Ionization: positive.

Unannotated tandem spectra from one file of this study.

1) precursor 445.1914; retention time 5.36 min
79.022 = 298
195.102 = 224
279.128 = 114
297.138 = 126
339.181 = 174
367.177 = 999

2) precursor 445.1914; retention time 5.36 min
79.022 = 150
92.029 = 114
229.075 = 100
269.106 = 200
349.167 = 156
367.179 = 999

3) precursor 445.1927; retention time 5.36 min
195.138 = 175
196.141 = 23
205.107 = 32
213.148 = 204
214.151 = 36
223.100 = 252
225.119 = 107
262.107 = 242
263.104 = 33
275.200 = 580
276.203 = 139
293.211 = 958
294.214 = 187
311.221 = 377
312.225 = 69
346.258 = 999
347.261 = 197
348.264 = 25
372.274 = 41
374.289 = 81
375.293 = 26
389.235 = 106
390.238 = 24
407.245 = 104
408.246 = 23
445.193 = 668

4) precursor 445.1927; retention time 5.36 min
79.021 = 147
92.027 = 123
269.106 = 274
287.115 = 137
331.158 = 83
349.167 = 68
367.178 = 999
385.189 = 159

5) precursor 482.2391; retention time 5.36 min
482.239 = 999

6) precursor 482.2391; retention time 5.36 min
136.062 = 776
482.237 = 999

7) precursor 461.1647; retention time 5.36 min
195.138 = 175
196.141 = 23
205.107 = 32
213.148 = 204
214.151 = 36
223.100 = 252
225.119 = 107
262.107 = 242
263.104 = 33
275.200 = 580
276.203 = 139
293.211 = 958
294.214 = 187
311.221 = 377
312.225 = 69
346.258 = 999
347.261 = 197
348.264 = 25
351.214 = 972
352.216 = 223
367.178 = 31
368.184 = 128
372.274 = 41
374.289 = 81
375.293 = 26
389.235 = 106
390.238 = 24
407.245 = 104
408.205 = 234
408.246 = 23
409.208 = 35
445.193 = 668
446.195 = 137
447.190 = 35
451.210 = 121
461.165 = 351

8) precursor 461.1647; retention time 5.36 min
267.066 = 997
285.077 = 568
383.151 = 999
421.660 = 281

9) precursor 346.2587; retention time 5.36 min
173.117 = 999

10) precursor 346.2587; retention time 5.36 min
92.027 = 999

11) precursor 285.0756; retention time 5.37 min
260.542 = 74
285.076 = 999

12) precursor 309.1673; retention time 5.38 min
162.973 = 91
167.012 = 83
171.993 = 70
176.008 = 316
177.006 = 60
180.044 = 42
182.022 = 41
182.985 = 47
186.956 = 40
191.977 = 152
195.948 = 95
199.987 = 150
204.000 = 369
208.980 = 42
210.017 = 50
219.010 = 175
219.972 = 296
221.005 = 71
223.943 = 245
227.982 = 73
236.975 = 236
240.987 = 999
241.990 = 57
242.982 = 86
245.026 = 103
247.004 = 117
255.962 = 63
256.959 = 304
264.970 = 193
273.962 = 281
275.957 = 87
282.013 = 168
299.962 = 57
301.957 = 939
302.959 = 84
303.952 = 77

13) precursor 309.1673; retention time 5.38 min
92.027 = 999
101.003 = 915
170.955 = 502
188.966 = 381
249.146 = 834
309.166 = 442

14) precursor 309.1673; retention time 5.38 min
101.003 = 906
170.956 = 999
188.967 = 528
230.960 = 767
249.146 = 975
309.169 = 758

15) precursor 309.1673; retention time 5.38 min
92.029 = 716
101.003 = 999
170.955 = 590
230.959 = 564
249.146 = 931
309.167 = 673

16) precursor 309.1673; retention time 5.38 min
101.003 = 999
170.955 = 828
188.966 = 586
249.146 = 771
309.167 = 484

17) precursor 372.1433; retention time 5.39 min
162.974 = 84
167.013 = 90
171.993 = 64
176.009 = 258
177.007 = 55
180.045 = 55
182.023 = 49
191.978 = 158
195.949 = 99
199.988 = 159
204.001 = 393
208.981 = 46
219.011 = 180
219.973 = 312
221.006 = 80
223.944 = 222
227.983 = 71
236.976 = 243
240.988 = 999
241.991 = 58
242.984 = 95
245.027 = 116
247.005 = 128
255.963 = 67
256.960 = 302
264.971 = 197
273.963 = 270
275.959 = 88
282.015 = 185
299.963 = 60
301.958 = 963
302.961 = 90
303.953 = 82
319.002 = 331
320.998 = 47
351.941 = 52

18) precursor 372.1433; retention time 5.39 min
372.142 = 999

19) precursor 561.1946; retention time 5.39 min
92.027 = 182
561.192 = 999

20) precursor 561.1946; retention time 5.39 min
561.193 = 999

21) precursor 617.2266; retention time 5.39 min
328.154 = 161
367.098 = 291
368.099 = 39
487.342 = 40
521.202 = 999
522.205 = 278
523.208 = 160
556.239 = 737
557.242 = 213
558.244 = 64
617.227 = 493

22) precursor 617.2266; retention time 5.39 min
92.026 = 205
127.039 = 306
303.159 = 424
331.153 = 999
377.159 = 637
503.189 = 281

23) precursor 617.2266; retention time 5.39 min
127.039 = 372
285.148 = 321
303.160 = 465
331.154 = 999
377.159 = 814
503.190 = 370
521.200 = 253

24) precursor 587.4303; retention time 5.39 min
92.026 = 999

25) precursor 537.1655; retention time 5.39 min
447.293 = 82
537.166 = 999

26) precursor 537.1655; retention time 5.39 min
370.096 = 64
385.119 = 999
537.166 = 532

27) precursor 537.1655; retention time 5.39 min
92.027 = 50
370.094 = 60
385.118 = 999
537.165 = 525

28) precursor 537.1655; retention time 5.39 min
92.026 = 183
385.118 = 999
537.167 = 607

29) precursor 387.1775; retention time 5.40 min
264.076 = 130
387.178 = 999

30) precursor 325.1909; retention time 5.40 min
244.191 = 999
245.194 = 103
325.191 = 893
